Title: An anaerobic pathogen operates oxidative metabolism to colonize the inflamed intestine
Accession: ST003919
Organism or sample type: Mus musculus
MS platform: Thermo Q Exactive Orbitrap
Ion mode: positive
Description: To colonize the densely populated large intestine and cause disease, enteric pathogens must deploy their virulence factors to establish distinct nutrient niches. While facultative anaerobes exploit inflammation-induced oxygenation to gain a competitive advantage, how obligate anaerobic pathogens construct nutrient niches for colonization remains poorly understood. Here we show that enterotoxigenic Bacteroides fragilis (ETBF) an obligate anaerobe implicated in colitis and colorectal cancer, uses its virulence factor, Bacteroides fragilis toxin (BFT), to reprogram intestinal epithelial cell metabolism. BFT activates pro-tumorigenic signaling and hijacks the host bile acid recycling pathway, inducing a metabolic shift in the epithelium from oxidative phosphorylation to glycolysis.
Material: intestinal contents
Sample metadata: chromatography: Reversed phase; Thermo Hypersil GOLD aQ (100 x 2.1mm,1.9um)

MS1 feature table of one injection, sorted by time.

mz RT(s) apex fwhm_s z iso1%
118.086 275 2.2e6 22 - -
408.114 275 1.2e6 3 1 19
409.187 275 1.2e6 2 1 28
181.050 275 1.0e6 3 1 12
419.177 275 7.6e5 9 1 19
239.149 275 4.1e6 3 1 12
85.085 275 1.2e6 2 - -
256.175 276 3.7e6 3 1 10
409.208 276 1.3e6 3 1 22
384.176 276 9.3e5 3 1 18
247.129 277 2.2e6 3 1 12
295.165 277 1.3e6 3 1 14
375.187 278 1.8e6 3 1 16
456.743 278 8.9e5 3 2 47
249.674 278 4.2e6 4 2 23
286.140 278 2.8e6 3 1 14
509.276 278 2.5e6 3 1 30
255.134 278 2.3e6 3 1 13
498.340 278 1.7e6 4 1 25
366.177 280 2.3e6 3 1 18
304.150 280 5.4e6 3 1 13
301.103 280 9.3e5 3 1 17
223.108 280 2.7e6 1 - -
467.250 280 1.5e6 3 1 21
223.108 282 4.4e6 2 1 11
605.278 282 1.2e6 3 1 28
348.155 282 1.6e6 4 - -
248.092 283 1.4e6 3 1 13
387.296 284 1.7e6 3 1 21
437.214 284 1.1e6 3 1 20
316.192 285 1.4e6 3 2 33
147.044 285 1.1e6 2 - -
376.171 286 2.0e6 3 - -
147.044 286 1.4e6 2 1 10
437.239 287 5.6e6 3 1 23
288.192 287 8.2e5 3 1 12
417.198 288 1.4e6 7 1 19
403.182 289 2.1e6 3 1 17
261.145 289 1.1e6 3 1 12
362.156 289 4.0e6 4 1 16
118.086 290 1.9e6 2 - -
237.123 290 1.5e6 3 1 13
304.175 290 1.6e6 3 1 13
338.135 291 2.3e6 3 1 18
332.182 291 1.1e6 3 1 16
229.155 292 4.5e6 11 1 12
118.086 292 2.0e6 9 - -
335.171 293 1.1e6 6 1 9
160.097 293 1.3e6 2 - -
114.091 294 7.6e6 1 - -
410.156 294 2.8e6 3 1 21
192.069 294 9.7e5 4 1 7
281.113 295 1.8e6 3 1 15
115.095 296 1.6e6 4 1 4
398.185 296 1.2e6 2 2 32
248.092 298 1.2e6 4 1 14
384.177 299 3.4e6 3 1 17
318.166 299 1.2e6 3 1 14
406.159 299 7.6e5 3 1 19
403.219 300 9.3e5 3 1 17
376.171 300 8.2e5 3 1 18
85.085 300 1.1e6 2 - -
396.177 302 1.0e6 3 1 21
295.129 302 1.4e6 3 1 18
378.166 302 1.1e6 4 1 20
286.140 302 8.0e5 4 1 18
567.780 303 2.4e6 3 2 58
118.086 303 2.0e6 12 - -
378.856 303 1.7e6 3 3 57
303.095 303 1.7e6 3 1 13
561.219 303 1.4e6 3 1 26
375.187 303 7.8e5 3 1 19
467.250 304 2.1e6 2 1 23
293.150 304 1.2e6 3 1 17
461.239 305 8.0e5 3 1 27
405.192 305 1.5e6 2 2 41
709.352 305 2.0e6 5 1 32
439.224 306 2.1e6 3 2 47
483.245 306 1.7e6 3 1 25
421.261 306 1.2e6 3 2 42
314.207 306 7.8e5 4 1 15
281.176 307 1.1e6 2 3 45
376.150 307 8.9e5 3 1 19
376.171 307 2.0e6 4 1 16
363.158 308 1.0e6 3 1 15
308.862 308 8.6e5 3 - -
362.207 308 8.2e5 3 1 21
308.527 309 1.5e6 3 1 4
229.118 309 4.3e6 3 1 12
344.145 309 1.9e6 4 1 17
336.671 309 1.6e6 4 2 39
261.145 310 2.2e6 3 1 12
235.671 311 1.1e6 3 2 26
382.161 312 1.2e6 3 1 19
346.690 312 2.9e6 3 2 38
304.150 312 1.5e6 3 1 13
509.188 312 1.0e6 5 1 24
692.373 312 9.8e5 2 1 35
102.091 312 7.6e5 2 1 7
207.102 313 1.8e6 3 1 12
